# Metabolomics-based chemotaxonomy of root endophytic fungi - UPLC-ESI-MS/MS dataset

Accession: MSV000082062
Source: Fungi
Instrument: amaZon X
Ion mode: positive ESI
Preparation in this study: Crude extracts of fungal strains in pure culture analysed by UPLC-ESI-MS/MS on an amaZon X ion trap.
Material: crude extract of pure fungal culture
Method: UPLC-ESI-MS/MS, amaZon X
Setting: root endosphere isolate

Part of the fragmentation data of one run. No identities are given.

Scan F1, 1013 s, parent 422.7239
pk 134.103 165,
pk 148.106 132,
pk 322.255 70,
pk 336.225 1000,
pk 337.231 312,
pk 338.247 35,
pk 350.237 88,
pk 351.230 81

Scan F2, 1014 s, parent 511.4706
pk 178.085 104,
pk 217.178 169,
pk 256.241 255,
pk 259.127 375,
pk 283.119 742,
pk 284.065 226,
pk 285.084 121,
pk 303.054 288,
pk 310.995 125,
pk 319.026 200,
pk 327.146 817,
pk 329.091 148,
pk 335.054 101,
pk 345.116 183,
pk 363.147 134,
pk 378.138 118,
pk 397.472 115,
pk 402.772 233,
pk 413.272 99,
pk 423.226 146,
pk 425.124 179,
pk 427.303 218,
pk 435.147 129,
pk 437.272 181,
pk 442.022 173,
pk 449.148 150,
pk 465.362 143,
pk 466.341 117,
pk 466.491 126,
pk 467.293 1000,
pk 482.241 126,
pk 492.343 537,
pk 493.278 242,
pk 493.496 218,
pk 494.858 261,
pk 495.256 365

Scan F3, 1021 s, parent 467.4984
pk 146.995 117,
pk 151.176 149,
pk 154.053 108,
pk 175.204 112,
pk 201.103 142,
pk 231.138 255,
pk 239.095 1000,
pk 240.106 193,
pk 248.143 136,
pk 259.140 341,
pk 273.084 120,
pk 283.164 602,
pk 284.165 179,
pk 311.040 119,
pk 335.129 214,
pk 337.222 124,
pk 339.210 156,
pk 354.992 269,
pk 381.178 187,
pk 388.663 166,
pk 396.678 136,
pk 404.201 137,
pk 405.165 138,
pk 409.304 292,
pk 413.289 155,
pk 420.240 256,
pk 420.989 291,
pk 421.342 302,
pk 422.282 258,
pk 423.237 210,
pk 431.053 126,
pk 445.242 149,
pk 447.457 130,
pk 448.804 137,
pk 450.369 115,
pk 451.262 959

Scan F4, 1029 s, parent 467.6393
pk 133.074 238,
pk 159.183 164,
pk 169.072 311,
pk 170.941 155,
pk 175.126 182,
pk 194.105 194,
pk 199.014 217,
pk 214.959 162,
pk 239.198 801,
pk 258.836 171,
pk 272.991 268,
pk 282.010 393,
pk 283.161 949,
pk 298.194 173,
pk 299.148 158,
pk 311.091 172,
pk 311.959 165,
pk 315.249 191,
pk 337.145 292,
pk 355.008 583,
pk 355.963 191,
pk 377.153 170,
pk 409.416 522,
pk 418.348 191,
pk 421.108 394,
pk 421.332 322,
pk 422.174 342,
pk 423.166 546,
pk 430.458 230,
pk 445.310 331,
pk 447.421 250,
pk 449.304 344,
pk 450.377 448,
pk 450.954 187,
pk 451.335 1000,
pk 452.394 165

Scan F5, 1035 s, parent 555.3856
pk 287.180 152,
pk 298.329 440,
pk 299.178 147,
pk 311.184 198,
pk 327.075 567,
pk 328.207 194,
pk 347.145 296,
pk 348.991 165,
pk 370.989 150,
pk 371.232 343,
pk 379.184 163,
pk 389.063 154,
pk 405.120 427,
pk 408.064 1000,
pk 408.998 238,
pk 417.366 146,
pk 426.119 260,
pk 449.236 161,
pk 452.210 153,
pk 456.275 211,
pk 466.220 208,
pk 467.090 229,
pk 483.203 157,
pk 492.517 263,
pk 493.370 333,
pk 495.272 168,
pk 497.334 176,
pk 510.974 191,
pk 511.246 956,
pk 512.182 395,
pk 536.303 208,
pk 537.242 479,
pk 537.524 160,
pk 538.380 209,
pk 539.096 459,
pk 553.220 267

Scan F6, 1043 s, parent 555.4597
pk 209.116 182,
pk 221.058 269,
pk 222.198 348,
pk 228.928 133,
pk 271.134 167,
pk 287.272 170,
pk 298.328 158,
pk 299.153 138,
pk 299.363 241,
pk 327.081 550,
pk 347.202 202,
pk 351.922 346,
pk 361.095 219,
pk 362.117 219,
pk 370.953 255,
pk 385.176 130,
pk 387.115 204,
pk 397.084 151,
pk 408.015 1000,
pk 408.959 223,
pk 421.218 328,
pk 427.257 224,
pk 440.241 308,
pk 449.129 343,
pk 490.247 210,
pk 493.234 146,
pk 509.385 348,
pk 510.317 257,
pk 511.177 987,
pk 511.326 242,
pk 512.220 525,
pk 536.281 243,
pk 537.253 391,
pk 538.542 616,
pk 539.363 330,
pk 551.303 191

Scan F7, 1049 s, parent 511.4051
pk 176.980 391,
pk 256.291 137,
pk 272.990 252,
pk 282.287 198,
pk 283.093 877,
pk 283.295 525,
pk 285.305 158,
pk 303.152 327,
pk 327.197 901,
pk 337.178 150,
pk 339.178 143,
pk 347.085 177,
pk 352.272 133,
pk 361.081 199,
pk 362.209 130,
pk 367.154 141,
pk 371.188 137,
pk 382.212 132,
pk 415.210 156,
pk 449.058 151,
pk 451.147 131,
pk 463.366 152,
pk 464.397 175,
pk 465.330 328,
pk 466.291 185,
pk 467.191 890,
pk 468.187 290,
pk 476.679 367,
pk 491.359 1000,
pk 492.190 149,
pk 492.467 546,
pk 493.293 994,
pk 494.054 210,
pk 494.243 375,
pk 495.332 416,
pk 509.296 312

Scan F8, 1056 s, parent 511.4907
pk 241.959 104,
pk 256.311 100,
pk 259.015 125,
pk 283.167 790,
pk 284.038 92,
pk 284.265 88,
pk 301.121 135,
pk 303.147 221,
pk 327.138 1000,
pk 348.258 113,
pk 360.053 90,
pk 361.268 114,
pk 371.246 88,
pk 379.192 147,
pk 389.257 146,
pk 393.273 93,
pk 407.272 98,
pk 411.246 94,
pk 423.255 124,
pk 424.058 103,
pk 424.916 193,
pk 449.186 97,
pk 450.168 108,
pk 451.295 91,
pk 465.225 392,
pk 466.313 96,
pk 467.201 671,
pk 489.023 131,
pk 491.233 186,
pk 491.525 190,
pk 493.052 154,
pk 493.391 142,
pk 495.056 117,
pk 495.324 231,
pk 507.254 164,
pk 509.343 151

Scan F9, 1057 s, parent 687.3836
pk 268.834 59,
pk 270.919 79,
pk 303.096 85,
pk 355.063 86,
pk 356.000 271,
pk 357.035 164,
pk 359.900 111,
pk 360.753 66,
pk 361.417 111,
pk 362.272 92,
pk 366.995 56,
pk 374.684 63,
pk 394.003 111,
pk 429.052 587,
pk 430.071 1000,
pk 430.654 62,
pk 431.018 695,
pk 432.102 198,
pk 433.146 73,
pk 435.235 57,
pk 449.169 140,
pk 513.323 66,
pk 515.265 79,
pk 537.262 58,
pk 555.303 104,
pk 581.195 166,
pk 599.276 89,
pk 600.288 294,
pk 625.287 56,
pk 640.402 66,
pk 643.240 359,
pk 645.468 58,
pk 667.512 102,
pk 668.230 57,
pk 669.305 105,
pk 685.354 97

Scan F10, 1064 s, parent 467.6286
pk 188.890 270,
pk 214.083 268,
pk 239.011 458,
pk 239.185 292,
pk 259.000 290,
pk 283.113 731,
pk 293.055 635,
pk 299.233 346,
pk 311.044 359,
pk 315.054 342,
pk 317.135 300,
pk 323.242 315,
pk 325.110 276,
pk 327.109 389,
pk 335.050 349,
pk 337.126 1000,
pk 338.129 691,
pk 338.665 288,
pk 339.134 945,
pk 341.200 341,
pk 355.128 485,
pk 376.275 270,
pk 384.078 307,
pk 385.235 450,
pk 392.132 325,
pk 419.200 364,
pk 421.124 466,
pk 423.115 453,
pk 427.260 382,
pk 445.492 281,
pk 446.229 289,
pk 446.813 383,
pk 449.271 591,
pk 451.157 503,
pk 463.448 302,
pk 464.348 436

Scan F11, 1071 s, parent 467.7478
pk 199.045 252,
pk 202.053 183,
pk 230.147 256,
pk 280.102 347,
pk 283.102 329,
pk 292.054 306,
pk 327.156 557,
pk 328.236 563,
pk 337.115 271,
pk 339.103 1000,
pk 342.192 190,
pk 355.106 218,
pk 356.239 189,
pk 389.212 182,
pk 391.190 390,
pk 392.167 405,
pk 419.241 194,
pk 420.210 231,
pk 420.953 497,
pk 423.114 305,
pk 427.206 194,
pk 431.324 182,
pk 444.739 265,
pk 445.207 250,
pk 445.764 230,
pk 446.321 414,
pk 448.220 257,
pk 451.462 209,
pk 461.728 358,
pk 462.242 410,
pk 462.962 204,
pk 463.214 319,
pk 463.488 270,
pk 464.531 226,
pk 465.825 225,
pk 466.126 386

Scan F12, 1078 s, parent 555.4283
pk 213.053 134,
pk 215.055 155,
pk 257.079 231,
pk 282.127 160,
pk 287.116 237,
pk 288.240 208,
pk 298.213 413,
pk 307.337 134,
pk 369.084 245,
pk 371.115 295,
pk 405.126 197,
pk 410.053 160,
pk 448.334 184,
pk 489.866 133,
pk 491.241 206,
pk 493.200 313,
pk 495.320 249,
pk 502.272 242,
pk 505.772 142,
pk 509.860 164,
pk 511.204 1000,
pk 513.803 160,
pk 519.589 153,
pk 520.120 212,
pk 531.009 154,
pk 533.484 199,
pk 535.071 166,
pk 535.598 219,
pk 536.401 393,
pk 537.354 719,
pk 538.086 321,
pk 539.453 257,
pk 545.536 206,
pk 551.147 153,
pk 551.949 167,
pk 553.227 134

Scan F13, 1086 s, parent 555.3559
pk 214.905 381,
pk 221.972 384,
pk 235.086 369,
pk 283.212 419,
pk 298.216 344,
pk 361.237 450,
pk 371.218 981,
pk 377.334 241,
pk 379.105 362,
pk 387.183 293,
pk 394.116 349,
pk 406.303 379,
pk 407.964 241,
pk 412.210 285,
pk 429.166 262,
pk 456.972 372,
pk 492.882 308,
pk 493.238 691,
pk 496.491 311,
pk 502.866 533,
pk 511.155 541,
pk 511.353 820,
pk 513.203 804,
pk 516.742 412,
pk 522.931 421,
pk 530.960 244,
pk 531.658 401,
pk 531.965 481,
pk 533.734 316,
pk 536.600 834,
pk 536.973 528,
pk 537.521 385,
pk 539.339 532,
pk 543.615 1000,
pk 551.211 249,
pk 553.209 502

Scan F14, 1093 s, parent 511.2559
pk 302.006 327,
pk 303.167 518,
pk 327.136 601,
pk 343.059 406,
pk 357.113 250,
pk 371.171 1000,
pk 372.178 302,
pk 377.127 285,
pk 383.303 279,
pk 420.091 218,
pk 422.306 411,
pk 423.241 217,
pk 429.390 381,
pk 430.256 492,
pk 433.271 236,
pk 435.366 263,
pk 446.958 251,
pk 448.813 281,
pk 465.967 262,
pk 467.741 223,
pk 469.742 303,
pk 472.192 260,
pk 477.585 241,
pk 491.367 282,
pk 492.323 350,
pk 493.194 811,
pk 494.066 370,
pk 495.294 504,
pk 497.417 563,
pk 498.786 239,
pk 502.260 224,
pk 505.101 264,
pk 506.564 291,
pk 508.926 401

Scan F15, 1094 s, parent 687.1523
pk 271.102 39,
pk 349.147 77,
pk 356.005 57,
pk 357.040 128,
pk 360.172 48,
pk 421.298 44,
pk 429.011 156,
pk 429.774 59,
pk 430.053 332,
pk 430.996 173,
pk 431.892 73,
pk 473.273 49,
pk 510.955 39,
pk 532.179 46,
pk 570.286 45,
pk 587.424 43,
pk 589.461 136,
pk 590.372 57,
pk 599.342 41,
pk 619.070 49,
pk 627.288 49,
pk 639.169 43,
pk 648.385 59,
pk 650.535 163,
pk 651.544 44,
pk 657.397 54,
pk 667.120 58,
pk 667.458 93,
pk 667.883 91,
pk 668.146 43,
pk 668.630 1000,
pk 669.507 375,
pk 669.692 124,
pk 670.641 98,
pk 679.335 41,
pk 685.413 103

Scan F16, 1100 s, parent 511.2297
pk 169.006 196,
pk 283.178 184,
pk 302.107 466,
pk 303.119 330,
pk 327.180 492,
pk 361.240 240,
pk 379.089 254,
pk 383.300 215,
pk 397.779 175,
pk 398.028 189,
pk 403.099 302,
pk 413.284 197,
pk 422.214 935,
pk 449.108 526,
pk 451.079 193,
pk 466.114 279,
pk 467.173 1000,
pk 469.280 206,
pk 471.095 210,
pk 473.217 194,
pk 482.835 291,
pk 487.818 214,
pk 489.100 253,
pk 489.739 257,
pk 490.238 212,
pk 491.200 288,
pk 491.972 227,
pk 492.387 450,
pk 493.121 184,
pk 493.412 388,
pk 504.818 195,
pk 509.203 817

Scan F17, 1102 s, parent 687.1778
pk 241.042 77,
pk 257.158 81,
pk 355.050 204,
pk 361.166 80,
pk 362.183 89,
pk 412.772 108,
pk 429.044 451,
pk 430.059 319,
pk 431.000 138,
pk 431.952 169,
pk 493.215 179,
pk 511.197 89,
pk 537.163 119,
pk 582.172 80,
pk 589.433 146,
pk 599.247 349,
pk 600.242 171,
pk 625.214 148,
pk 626.269 95,
pk 628.099 106,
pk 640.243 97,
pk 640.726 108,
pk 643.231 493,
pk 644.198 84,
pk 644.404 94,
pk 646.292 96,
pk 650.618 106,
pk 659.409 80,
pk 666.454 89,
pk 667.570 181,
pk 668.525 1000,
pk 669.524 310,
pk 670.064 93,
pk 670.798 139,
pk 677.333 84,
pk 685.268 203

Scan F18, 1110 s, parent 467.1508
pk 283.090 349,
pk 316.054 362,
pk 335.081 458,
pk 338.088 494,
pk 380.125 861,
pk 385.338 360,
pk 420.903 354,
pk 422.131 534,
pk 423.181 1000,
pk 425.183 327,
pk 425.841 463,
pk 426.293 335,
pk 427.973 273,
pk 443.290 372,
pk 443.762 333,
pk 444.059 587,
pk 445.426 682,
pk 446.023 276,
pk 446.302 373,
pk 447.147 380,
pk 447.666 619,
pk 448.408 847,
pk 448.810 360,
pk 449.293 299,
pk 449.783 439,
pk 451.435 378,
pk 455.441 490,
pk 463.047 299,
pk 463.284 338,
pk 465.150 738

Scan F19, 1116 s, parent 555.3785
pk 223.991 214,
pk 361.907 199,
pk 423.091 171,
pk 433.124 208,
pk 449.321 187,
pk 455.146 367,
pk 455.395 173,
pk 456.203 309,
pk 467.070 313,
pk 474.345 382,
pk 491.310 237,
pk 491.692 282,
pk 492.045 186,
pk 493.171 294,
pk 493.685 163,
pk 494.121 190,
pk 497.162 306,
pk 508.708 261,
pk 508.913 171,
pk 511.283 1000,
pk 511.813 310,
pk 522.335 178,
pk 523.857 487,
pk 527.747 200,
pk 528.931 174,
pk 531.969 172,
pk 533.378 321,
pk 534.959 168,
pk 535.705 278,
pk 536.171 192,
pk 538.365 239,
pk 538.937 229,
pk 539.367 309,
pk 544.535 194,
pk 551.462 191,
pk 553.129 357

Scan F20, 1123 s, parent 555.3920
pk 379.194 403,
pk 391.106 403,
pk 405.093 249,
pk 423.092 306,
pk 433.058 291,
pk 449.193 312,
pk 455.127 1000,
pk 456.104 335,
pk 465.054 280,
pk 467.256 413,
pk 482.688 403,
pk 491.922 561,
pk 493.209 988,
pk 494.701 467,
pk 495.822 379,
pk 507.654 240,
pk 511.211 984,
pk 512.176 492,
pk 513.337 258,
pk 514.312 599,
pk 514.684 263,
pk 515.547 387,
pk 516.492 337,
pk 517.105 294,
pk 518.922 281,
pk 523.644 309,
pk 528.089 551,
pk 528.784 515,
pk 534.292 264,
pk 535.954 286,
pk 536.182 294,
pk 536.752 240,
pk 536.979 480,
pk 537.334 763,
pk 540.156 258,
pk 553.092 348

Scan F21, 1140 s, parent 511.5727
pk 280.015 245,
pk 281.956 1000,
pk 376.090 267,
pk 384.055 276,
pk 387.709 525,
pk 423.135 358,
pk 431.341 279,
pk 437.187 356,
pk 440.780 254,
pk 442.811 352,
pk 443.275 312,
pk 448.141 532,
pk 448.930 649,
pk 449.238 271,
pk 449.868 274,
pk 451.928 441,
pk 466.132 314,
pk 466.852 304,
pk 467.229 965,
pk 468.162 333,
pk 468.822 929,
pk 473.749 280,
pk 481.994 351,
pk 485.207 451,
pk 486.388 263,
pk 487.774 277,
pk 489.085 299,
pk 491.338 312,
pk 494.680 301,
pk 495.811 461,
pk 499.437 266,
pk 502.527 319,
pk 502.707 332,
pk 506.713 270,
pk 507.002 358,
pk 508.297 331

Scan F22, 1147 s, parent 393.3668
pk 121.080 69,
pk 148.987 100,
pk 167.921 76,
pk 173.060 196,
pk 182.099 85,
pk 186.034 116,
pk 196.115 86,
pk 199.144 115,
pk 211.140 85,
pk 211.788 70,
pk 213.231 84,
pk 215.168 104,
pk 224.210 69,
pk 225.140 110,
pk 248.984 220,
pk 251.159 219,
pk 253.028 70,
pk 265.190 140,
pk 267.087 323,
pk 267.243 129,
pk 268.141 1000,
pk 269.128 249,
pk 281.272 83,
pk 295.124 104,
pk 297.178 71,
pk 306.241 69,
pk 321.335 82,
pk 335.277 226,
pk 348.735 96,
pk 351.005 195,
pk 364.205 71,
pk 372.241 89,
pk 375.220 195,
pk 376.248 80,
pk 377.205 210,
pk 385.652 130

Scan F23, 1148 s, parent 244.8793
pk 101.077 87,
pk 120.069 829,
pk 133.084 103,
pk 137.114 297,
pk 161.021 32,
pk 161.211 219,
pk 169.053 101,
pk 171.928 111,
pk 172.932 721,
pk 173.184 567,
pk 181.084 136,
pk 185.021 36,
pk 186.236 456,
pk 187.240 128,
pk 197.078 323,
pk 199.146 63,
pk 199.991 277,
pk 203.960 239,
pk 205.241 60,
pk 205.926 42,
pk 209.147 91,
pk 215.080 143,
pk 217.177 1000,
pk 226.084 182,
pk 227.044 393

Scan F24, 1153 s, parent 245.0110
pk 112.022 114,
pk 120.018 1000,
pk 125.053 37,
pk 143.928 195,
pk 144.896 75,
pk 154.146 68,
pk 159.115 50,
pk 169.990 119,
pk 173.103 100,
pk 173.991 84,
pk 186.180 310,
pk 188.964 80,
pk 189.183 115,
pk 198.014 83,
pk 201.105 110,
pk 203.974 112,
pk 206.241 101,
pk 208.929 89,
pk 215.062 251,
pk 216.240 69,
pk 217.056 630,
pk 225.053 184,
pk 227.071 210,
pk 236.053 170

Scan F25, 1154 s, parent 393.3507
pk 149.146 67,
pk 155.105 136,
pk 167.989 91,
pk 173.067 195,
pk 195.084 71,
pk 199.124 200,
pk 200.959 61,
pk 207.186 92,
pk 211.040 319,
pk 215.042 186,
pk 224.209 58,
pk 235.095 63,
pk 248.116 73,
pk 251.211 146,
pk 261.991 137,
pk 267.186 308,
pk 268.065 1000,
pk 269.103 431,
pk 270.120 111,
pk 278.866 62,
pk 299.303 81,
pk 304.975 57,
pk 309.147 74,
pk 333.085 61,
pk 346.117 81,
pk 351.123 122,
pk 357.397 77,
pk 359.991 59,
pk 363.196 116,
pk 365.120 98,
pk 371.804 63,
pk 375.286 225,
pk 376.282 406,
pk 377.189 89,
pk 380.073 59,
pk 384.335 113

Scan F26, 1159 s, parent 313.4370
pk 109.127 537,
pk 117.146 194,
pk 123.116 197,
pk 132.116 297,
pk 153.177 219,
pk 177.112 751,
pk 197.147 220,
pk 225.115 234,
pk 237.270 125,
pk 239.130 178,
pk 247.084 219,
pk 249.038 413,
pk 253.083 134,
pk 256.865 189,
pk 257.322 875,
pk 260.138 205,
pk 266.980 453,
pk 268.241 412,
pk 270.803 198,
pk 271.914 162,
pk 278.305 307,
pk 283.692 306,
pk 285.116 134,
pk 289.740 134,
pk 291.363 1000,
pk 291.836 292,
pk 292.834 523,
pk 293.213 214,
pk 293.803 826,
pk 294.183 244,
pk 296.852 418,
pk 297.032 150,
pk 304.178 356

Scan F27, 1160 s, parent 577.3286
pk 161.116 220,
pk 177.033 674,
pk 189.116 234,
pk 215.071 471,
pk 221.091 972,
pk 239.204 324,
pk 259.070 1000,
pk 260.053 371,
pk 265.113 441,
pk 284.178 343,
pk 295.180 192,
pk 383.022 342,
pk 401.086 188,
pk 424.178 309,
pk 445.053 215,
pk 456.054 206,
pk 490.334 208,
pk 496.043 346,
pk 512.772 283,
pk 515.623 539,
pk 516.334 229,
pk 516.704 456,
pk 524.303 488,
pk 532.532 342,
pk 533.198 681,
pk 533.430 479,
pk 536.242 402,
pk 540.213 212,
pk 541.463 484,
pk 543.084 362,
pk 543.982 190,
pk 547.901 267,
pk 549.712 263,
pk 554.299 207,
pk 557.834 321,
pk 559.120 768

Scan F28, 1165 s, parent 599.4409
pk 525.898 573,
pk 527.522 1000,
pk 555.021 245,
pk 568.552 212,
pk 570.491 821
